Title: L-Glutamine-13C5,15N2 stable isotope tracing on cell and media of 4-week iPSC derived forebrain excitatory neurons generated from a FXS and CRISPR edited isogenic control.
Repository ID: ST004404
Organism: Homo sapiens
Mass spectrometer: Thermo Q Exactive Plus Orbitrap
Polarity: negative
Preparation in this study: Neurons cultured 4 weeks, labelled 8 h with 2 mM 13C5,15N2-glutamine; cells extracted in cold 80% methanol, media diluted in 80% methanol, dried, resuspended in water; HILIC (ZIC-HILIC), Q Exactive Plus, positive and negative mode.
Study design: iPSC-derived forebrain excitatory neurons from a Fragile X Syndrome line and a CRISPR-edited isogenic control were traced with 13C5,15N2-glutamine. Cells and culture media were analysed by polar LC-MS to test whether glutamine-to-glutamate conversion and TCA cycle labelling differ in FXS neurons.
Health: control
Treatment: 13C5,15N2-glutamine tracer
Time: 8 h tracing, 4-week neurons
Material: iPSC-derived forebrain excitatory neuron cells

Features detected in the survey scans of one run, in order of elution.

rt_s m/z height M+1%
322 155.045 3.8e5 -
322 153.030 3.8e5 -
322 197.058 3.8e5 -
322 215.068 3.7e5 -
322 121.003 3.6e5 -
322 141.020 3.4e5 -
322 199.081 3.4e5 -
322 182.056 3.4e5 -
322 106.048 3.3e5 -
322 222.078 3.3e5 -
322 141.030 3.2e5 -
322 207.052 3.2e5 -
322 149.082 3.2e5 -
322 84.019 3.2e5 -
322 271.095 3.2e5 -
322 167.057 3.2e5 -
322 180.041 3.1e5 -
322 221.104 3.1e5 -
322 168.041 3.0e5 -
322 121.059 3.0e5 -
322 259.095 2.9e5 -
322 285.111 2.9e5 -
322 179.093 2.9e5 -
322 152.082 2.8e5 -
322 156.041 2.8e5 -
322 139.014 2.7e5 -
322 194.056 2.6e5 -
322 234.100 2.6e5 -
322 127.014 2.3e5 -
322 270.100 2.1e5 -
322 226.084 2.1e5 -
322 162.041 2.1e5 -
322 72.008 2.0e5 -
322 139.061 2.0e5 -
322 126.055 2.0e5 -
322 205.109 1.9e5 -
322 236.094 1.9e5 -
322 112.003 1.9e5 -
322 283.132 1.9e5 -
322 245.079 1.9e5 -
322 235.084 1.9e5 -
322 271.132 1.8e5 -
322 260.078 1.8e5 -
322 309.122 1.7e5 -
322 321.122 1.4e5 -
322 243.063 1.3e5 -
323 434.172 2.7e5 -
323 550.192 1.4e5 -
325 121.028 4.3e5 -
325 79.953 2.8e5 -
325 220.064 2.1e5 -
325 241.091 1.6e5 -
326 513.147 1.7e5 -
326 112.015 1.5e5 -
326 239.140 1.4e5 -
326 277.071 1.0e5 -
328 237.144 2.2e5 -
329 73.028 3.3e5 -
329 106.979 2.2e5 -
329 401.162 1.9e5 -
329 499.169 1.2e5 -
331 255.100 4.6e5 -
331 252.101 4.1e5 -
331 251.105 3.4e5 -
332 229.084 5.2e5 -
332 176.082 4.4e5 -
332 241.091 3.4e5 -
332 136.005 3.3e5 -
332 222.078 2.9e5 -
332 133.045 2.9e5 -
333 89.013 7.7e5 -
333 160.062 5.9e5 -
333 179.057 5.6e5 -
333 97.044 3.1e5 -
333 118.798 1.7e5 -
335 193.065 8.0e5 -
335 93.970 5.4e5 -
335 951.391 4.7e5 -
335 137.103 3.5e5 -
335 448.180 3.3e5 -
336 236.080 5.4e5 -
336 226.073 4.8e5 -
336 128.932 2.5e5 -
336 81.950 2.3e5 -
337 237.122 6.8e5 -
338 237.125 7.7e5 -
338 237.052 7.1e5 -
340 158.054 3.3e5 -
340 124.970 2.6e5 -
342 132.019 8.2e5 -
342 211.073 7.4e5 -
342 237.209 7.3e5 -
342 143.035 7.2e5 -
342 200.057 7.2e5 -
342 230.104 6.8e5 -
342 115.014 6.7e5 -
342 118.004 6.6e5 -
342 140.045 6.5e5 -
342 104.024 6.4e5 -
342 151.061 6.1e5 -
342 96.008 6.0e5 -
342 100.039 6.0e5 -
342 137.046 5.8e5 -
342 79.029 5.4e5 -
342 242.105 4.8e5 -
342 97.003 4.7e5 -
342 177.041 4.7e5 -
342 187.073 4.4e5 -
342 149.035 4.3e5 -
342 218.104 4.2e5 -
342 126.030 4.2e5 -
342 141.020 4.1e5 -
342 215.094 3.8e5 -
342 251.105 3.8e5 -
342 95.060 3.7e5 -
342 224.094 3.5e5 -
342 257.115 3.3e5 -
342 232.084 3.3e5 -
342 244.083 3.3e5 -
342 258.100 3.3e5 -
342 223.074 3.3e5 -
342 187.098 3.2e5 -
342 178.073 2.9e5 -
342 187.081 2.8e5 -
342 208.062 2.5e5 -
342 92.013 2.3e5 -
342 222.078 2.3e5 -
342 278.116 2.1e5 -
342 85.003 2.1e5 -
342 234.100 2.1e5 -
342 139.014 2.0e5 -
342 154.025 1.9e5 -
342 165.066 1.7e5 -
342 148.014 1.6e5 -
342 176.093 1.5e5 -
342 603.235 5.3e5 -
342 237.064 4.9e5 -
343 365.136 4.3e5 -
343 147.055 3.9e5 -
343 237.057 3.9e5 -
343 230.068 3.4e5 -
343 171.138 2.6e5 -
343 275.104 1.9e5 -
343 519.223 9.7e4 -
344 241.084 4.0e5 -
344 239.105 3.5e5 -
344 246.099 3.2e5 -
344 227.105 2.6e5 -
344 170.072 2.6e5 -
344 227.068 2.2e5 -
344 260.114 1.9e5 -
344 130.050 1.9e5 -
344 221.059 1.3e5 -
345 604.238 1.6e5 26
346 154.057 1.7e5 -
346 91.039 1.5e5 -
346 524.209 1.2e5 -
346 525.131 1.1e5 -
346 458.201 1.1e5 -
346 143.082 1.0e5 -
347 132.032 4.7e5 -
347 429.176 1.9e5 -
347 341.120 1.6e5 -
347 102.018 1.1e5 -
347 414.101 2.6e5 -
347 564.246 1.0e5 -
349 150.043 7.8e5 -
349 565.243 4.0e5 29
349 87.039 1.7e5 -
349 156.066 1.1e5 -
349 455.135 3.9e5 22
350 513.147 1.3e5 -
350 144.066 1.2e5 -
350 140.071 1.2e5 -
350 83.032 1.1e5 -
350 90.026 9.2e4 -
351 227.104 2.8e5 -
351 256.084 1.7e5 -
351 124.990 1.4e5 -
351 146.024 1.2e5 -
351 238.074 1.1e5 -
351 254.116 1.0e5 -
351 298.106 1.0e5 -
351 223.083 9.9e4 -
351 229.109 9.5e4 -
351 163.070 9.4e4 -
351 309.122 9.1e4 -
351 228.052 9.1e4 -
353 87.044 5.0e5 -
353 121.028 3.2e5 -
353 193.035 2.3e5 -
353 177.005 1.8e5 -
353 281.249 1.6e5 -
354 177.997 1.5e5 -
354 225.064 1.0e5 -
354 375.135 9.3e4 -
355 411.057 8.1e5 18
356 489.035 1.4e5 -
356 538.206 1.0e5 24
357 93.044 3.4e5 -
357 116.034 2.9e5 -
357 139.061 1.6e5 -
357 163.069 1.3e5 -
357 234.135 1.3e5 -
357 125.054 1.2e5 -
357 160.087 1.2e5 -
357 142.061 9.7e4 -
357 269.116 2.3e5 -
359 147.030 7.6e5 -
359 89.013 7.1e5 -
359 160.062 7.0e5 -
359 110.043 6.9e5 -
359 135.067 6.8e5 -
359 73.016 6.7e5 -
359 118.003 5.6e5 -
359 158.035 5.5e5 -
359 158.081 5.3e5 -
359 176.057 5.2e5 -
359 98.035 5.1e5 -
359 100.998 5.0e5 -
359 203.057 4.4e5 -
359 109.003 4.2e5 -
359 255.100 4.0e5 -
359 170.046 3.7e5 -
359 182.046 3.7e5 -
359 182.056 3.5e5 -
359 84.019 3.4e5 -
359 100.003 3.4e5 -
359 226.073 3.4e5 -
359 180.077 3.3e5 -
359 213.078 3.3e5 -
359 201.089 3.2e5 -
359 144.019 3.2e5 -
359 217.073 3.1e5 -
359 168.041 3.0e5 -
359 215.068 2.8e5 -
359 108.032 2.8e5 -
359 146.046 2.7e5 -
359 125.071 2.7e5 -
359 106.036 2.7e5 -
359 119.043 2.7e5 -
359 257.116 2.6e5 -
359 124.014 2.6e5 -
359 197.057 2.4e5 -
359 106.043 2.4e5 -
359 119.035 2.3e5 -
359 119.048 2.3e5 -
359 149.082 2.3e5 -
359 141.020 2.3e5 -
359 121.003 2.2e5 -
359 106.044 2.2e5 -
359 180.041 2.2e5 -
359 164.057 2.2e5 -
359 181.051 2.2e5 -
359 192.088 2.2e5 -
359 129.030 2.2e5 -
359 96.032 2.1e5 -
359 112.003 2.1e5 -
359 215.057 2.1e5 -
359 214.109 2.0e5 -
359 186.067 2.0e5 -
359 206.068 2.0e5 -
359 271.095 2.0e5 -
359 85.003 2.0e5 -
359 174.030 1.9e5 -
359 231.100 1.9e5 -
359 190.081 1.9e5 -
359 194.056 1.9e5 -
359 186.041 1.9e5 -
359 175.025 1.8e5 -
359 189.089 1.8e5 -
359 156.031 1.8e5 -
359 238.074 1.7e5 -
359 145.059 1.7e5 -
359 181.072 1.7e5 -
359 127.014 1.7e5 -
359 143.045 1.7e5 -
359 204.052 1.7e5 -
359 124.059 1.6e5 -
359 148.070 1.6e5 -
359 244.120 1.6e5 -
359 83.032 1.6e5 -
359 148.014 1.6e5 -
359 176.093 1.6e5 -
359 85.039 1.6e5 -
359 188.046 1.5e5 -
359 195.067 1.5e5 -
359 171.030 1.5e5 -
359 84.044 1.4e5 -
359 96.019 1.4e5 -
359 256.084 1.4e5 -
359 199.098 1.4e5 -
359 241.120 1.4e5 -
359 179.093 1.4e5 -
359 270.100 1.4e5 -
359 199.081 1.4e5 -
359 110.071 1.4e5 -
359 126.066 1.4e5 -
359 192.041 1.3e5 -
359 175.098 1.3e5 -
359 201.041 1.3e5 -
359 238.085 1.3e5 -
359 129.045 1.3e5 -
359 143.070 1.3e5 -
359 226.092 1.2e5 -
359 202.109 1.2e5 -
359 245.115 1.2e5 -
359 228.052 1.2e5 -
359 245.079 1.2e5 -
359 140.034 1.2e5 -
359 103.029 1.2e5 -
359 106.075 1.1e5 -
359 265.084 1.1e5 -
359 163.025 1.1e5 -
359 283.095 1.1e5 -
359 265.121 1.1e5 -
359 256.095 1.1e5 -
359 225.078 1.0e5 -
359 195.052 1.0e5 -
359 101.034 1.0e5 -
359 321.122 1.0e5 -
359 254.116 1.0e5 -
359 256.120 9.8e4 -
359 252.089 9.2e4 -
360 267.066 7.0e5 9
360 121.028 3.4e5 -
360 217.109 1.2e5 -
362 140.071 1.0e5 -
363 205.159 2.1e5 -
363 71.012 2.0e5 -
363 299.066 2.0e5 -
364 299.079 3.2e5 20
364 365.038 9.6e4 -
364 79.956 9.3e4 -
366 117.020 5.2e5 -
366 121.028 3.8e5 -
366 103.029 1.2e5 -
366 80.010 1.0e5 -
367 239.140 1.1e5 -
367 135.970 1.0e5 -
367 212.075 8.9e4 -
370 228.089 7.8e5 -
370 76.987 7.0e5 -
370 255.100 4.6e5 -
370 232.084 3.5e5 -
370 109.003 3.4e5 -
370 267.100 3.4e5 -
370 227.105 3.1e5 -
370 253.084 3.0e5 4
370 230.068 2.9e5 -
370 246.100 2.8e5 -
370 106.037 2.7e5 -
370 269.116 2.7e5 -
370 167.057 2.4e5 -
370 242.068 2.2e5 -
370 195.067 2.2e5 -
370 164.057 2.1e5 -
370 176.065 1.9e5 -
370 231.100 1.8e5 -
370 85.003 1.8e5 -
370 139.061 1.8e5 -
370 83.032 1.7e5 -
370 238.073 1.7e5 -
370 188.046 1.7e5 -
370 167.045 1.7e5 -
370 245.079 1.6e5 -
370 217.109 1.6e5 -
370 198.041 1.6e5 -
370 148.070 1.6e5 -
370 110.071 1.6e5 -
370 256.095 1.5e5 -
370 265.085 1.3e5 -
370 280.132 1.3e5 -
370 126.055 1.3e5 -
370 236.094 1.3e5 -
370 262.095 1.2e5 -
370 224.057 1.2e5 -
370 148.087 1.2e5 -
370 226.092 1.1e5 -
370 122.043 1.1e5 -
370 283.131 1.1e5 -
370 233.068 1.1e5 -
370 298.106 1.1e5 -
370 254.116 1.0e5 -
370 269.079 1.0e5 -
370 228.052 1.0e5 -
370 229.109 9.9e4 -
370 248.115 9.6e4 -
370 235.083 9.4e4 -
370 245.104 9.2e4 -
370 310.143 9.1e4 -
372 190.081 1.3e5 -
372 84.044 1.3e5 -
372 85.039 1.3e5 -
372 192.052 1.2e5 -
372 211.081 1.2e5 -
372 243.063 9.3e4 -
373 71.012 1.2e5 -
373 228.932 1.0e5 -
374 129.018 6.5e5 -
